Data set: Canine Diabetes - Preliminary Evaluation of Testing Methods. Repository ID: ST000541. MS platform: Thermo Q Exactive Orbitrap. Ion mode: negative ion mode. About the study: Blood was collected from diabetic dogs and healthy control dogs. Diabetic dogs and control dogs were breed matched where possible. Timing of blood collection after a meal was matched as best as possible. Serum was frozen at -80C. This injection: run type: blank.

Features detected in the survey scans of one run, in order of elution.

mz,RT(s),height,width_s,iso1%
901.5092,1013,4.5e4,18,-
115.0400,1013,3.2e4,9,-
822.5662,1013,2.7e4,2,-
774.5292,1013,2.5e4,4,-
117.0555,1013,2.1e4,3,-
116.8954,1014,1.1e5,5,-
104.9287,1014,7.1e4,241,-
262.9112,1014,4.9e4,58,-
108.0202,1014,2.3e4,2,-
92.9747,1014,1.9e4,2,-
834.6130,1014,3.4e4,14,-
93.0203,1014,3.4e4,3,-
195.9056,1014,3.2e4,2,-
157.8717,1014,2.1e4,1,-
198.8969,1014,1.9e4,2,-
154.9962,1014,1.9e4,3,-
260.9160,1014,1.1e5,286,-
219.8536,1014,3.4e4,13,-
82.0405,1015,4.5e4,4,-
130.8779,1015,4.4e4,16,-
288.8366,1015,2.5e4,1,-
174.9263,1015,2.4e4,3,-
325.1841,1015,2.1e4,2,-
180.9233,1015,6.7e4,22,-
175.8872,1015,2.5e4,6,-
841.5814,1015,2.3e4,1,-
116.9619,1015,1.2e5,8,-
196.0251,1015,6.0e4,19,-
165.8944,1015,4.1e4,18,-
747.5657,1015,2.3e4,3,-
184.8967,1015,6.3e4,28,-
898.5781,1015,5.4e4,24,-
509.1243,1015,3.2e4,7,32
553.1313,1015,2.2e4,5,-
248.9602,1015,7.5e4,29,-
171.8313,1015,5.7e4,19,-
137.9864,1015,3.4e4,13,-
874.4905,1016,1.0e5,23,61
168.9893,1016,4.1e4,35,-
90.9795,1016,3.0e4,5,-
164.8389,1016,3.7e4,17,-
774.5288,1016,3.0e4,3,-
318.7785,1016,2.7e4,1,-
138.8906,1016,8.6e4,32,7
128.8814,1016,6.1e4,19,-
75.0082,1016,2.4e4,6,-
820.5601,1016,4.7e4,19,-
794.5328,1016,3.4e4,2,-
182.9211,1017,7.6e4,23,-
250.8872,1017,2.5e4,5,-
82.0294,1017,2.1e4,3,-
871.5519,1017,3.6e4,9,-
157.0117,1017,2.2e4,4,-
155.8741,1017,2.6e4,5,-
119.0612,1017,2.4e4,3,-
116.7952,1017,2.3e4,4,-
119.9469,1018,5.3e4,19,-
91.0260,1018,3.3e4,6,-
117.0602,1018,2.8e4,1,-
182.9502,1018,2.7e4,8,-
872.5602,1018,2.1e4,4,-
101.9410,1018,2.0e4,2,-
176.8840,1018,7.1e4,33,-
98.9065,1018,3.8e4,10,-
195.9256,1018,2.0e4,1,-
885.5494,1018,1.9e4,2,-
102.9328,1018,1.1e5,11,-
90.9809,1018,3.3e4,4,-
116.8949,1018,1.1e5,4,-
838.5974,1018,6.0e4,38,-
128.9285,1018,4.0e4,16,-
162.8424,1018,3.0e4,4,-
89.0239,1019,8.5e4,27,-
203.9390,1019,3.9e4,4,-
834.6135,1019,2.7e4,3,-
821.5628,1019,2.6e4,2,-
822.5654,1019,2.6e4,2,-
100.0036,1019,2.9e4,10,-
94.9248,1019,2.3e4,3,-
942.4778,1019,2.1e4,2,-
161.9352,1019,1.0e5,26,-
178.8423,1019,9.7e4,16,-
167.8366,1019,9.1e4,20,-
213.0151,1019,8.2e4,19,-
212.9790,1019,4.5e4,23,-
186.8925,1019,2.4e4,2,-
186.9139,1019,2.1e4,2,-
176.8590,1019,2.5e4,2,-
897.5666,1019,2.4e4,2,-
950.4967,1019,1.9e4,2,-
176.8431,1019,8.3e4,15,-
870.5470,1019,6.7e4,19,-
196.9215,1019,5.0e4,32,-
328.9035,1019,4.8e4,35,-
146.9657,1019,4.8e4,23,-
182.8999,1020,9.8e4,23,-
180.8399,1020,5.2e4,14,-
848.5458,1020,2.8e4,2,-
819.5504,1020,2.0e4,3,-
166.8355,1020,2.0e4,3,-
793.5350,1020,2.4e4,3,-
114.9900,1020,4.3e4,19,-
138.9706,1020,2.3e4,6,-
223.0734,1021,1.3e5,2,-
187.0502,1021,1.3e5,1,-
132.0078,1021,1.2e5,2,-
187.0624,1021,1.2e5,2,-
174.0307,1021,1.2e5,3,-
123.0075,1021,1.2e5,1,-
148.0275,1021,1.2e5,3,-
96.0199,1021,1.1e5,1,-
82.0293,1021,1.1e5,7,-
195.0553,1021,1.1e5,3,-
175.0261,1021,1.1e5,2,-
173.0352,1021,1.1e5,1,-
152.0128,1021,1.1e5,3,-
193.0267,1021,1.1e5,2,-
202.0732,1021,1.1e5,1,-
152.0464,1021,1.1e5,2,-
113.0355,1021,1.0e5,2,-
212.0578,1021,1.0e5,2,-
213.0529,1021,9.7e4,1,-
189.0418,1021,9.7e4,2,-
98.0245,1021,9.7e4,3,-
187.0736,1021,9.6e4,2,-
199.0628,1021,9.6e4,1,-
175.0507,1021,9.5e4,1,-
210.0783,1021,9.2e4,3,-
201.0531,1021,9.1e4,1,-
174.0547,1021,8.6e4,2,-
176.0463,1021,8.0e4,1,-
210.0534,1021,7.9e4,1,-
109.0155,1021,7.7e4,1,-
173.0830,1021,7.7e4,2,-
185.0345,1021,7.5e4,2,-
171.0194,1021,7.3e4,2,-
162.0671,1021,7.2e4,1,-
115.0175,1021,7.1e4,3,-
222.0534,1021,6.9e4,1,-
204.0526,1021,6.9e4,1,-
227.0684,1021,6.8e4,1,-
186.0665,1021,6.6e4,1,-
163.0390,1021,6.6e4,1,-
224.0690,1021,6.5e4,2,-
235.0736,1021,6.5e4,3,-
225.0531,1021,6.0e4,1,-
224.0577,1021,5.8e4,1,-
214.0735,1021,5.8e4,1,-
189.0533,1021,5.8e4,1,-
137.0229,1021,5.8e4,1,-
207.0553,1021,5.8e4,1,-
211.0374,1021,5.7e4,1,-
212.0688,1021,5.3e4,1,-
203.0571,1021,5.0e4,1,-
111.0329,1021,4.9e4,2,-
201.0893,1021,4.8e4,1,-
199.0262,1021,4.7e4,1,-
209.0466,1021,4.7e4,3,-
226.0735,1021,4.7e4,1,-
199.0501,1021,4.5e4,1,-
237.0892,1021,4.2e4,1,-
192.0527,1021,4.1e4,1,-
207.0675,1021,4.1e4,3,-
201.0656,1021,3.9e4,1,-
205.0267,1021,3.4e4,2,-
218.0470,1021,3.3e4,3,-
220.0503,1021,3.3e4,2,-
208.0265,1021,3.2e4,1,-
222.0421,1021,3.0e4,1,-
248.0690,1021,2.9e4,2,-
137.0468,1021,1.3e5,1,-
146.0600,1021,1.2e5,3,-
164.0341,1021,1.1e5,1,-
179.0573,1021,1.0e5,1,-
190.0734,1021,8.9e4,1,-
215.0687,1021,8.5e4,1,-
151.0625,1021,7.9e4,1,-
225.0894,1021,7.4e4,1,-
164.0578,1021,6.5e4,1,-
238.0846,1021,5.2e4,1,-
226.0844,1021,5.0e4,1,-
190.0370,1021,4.4e4,1,-
177.0782,1021,4.2e4,1,-
212.0804,1021,3.5e4,1,-
112.0277,1021,3.4e4,1,-
200.0819,1021,3.2e4,1,-
162.0784,1021,3.1e4,2,-
200.0940,1021,2.7e4,1,-
98.0118,1021,9.5e4,5,-
210.0662,1021,7.6e4,2,-
233.0581,1021,3.4e4,3,-
181.0399,1021,1.1e5,3,-
77.0139,1021,1.1e5,3,-
198.0661,1021,8.2e4,1,-
196.0506,1021,8.0e4,2,-
213.0893,1021,6.9e4,1,-
81.0453,1021,6.6e4,2,-
199.0373,1021,5.6e4,1,-
208.0502,1021,5.4e4,2,-
236.0689,1021,5.2e4,1,-
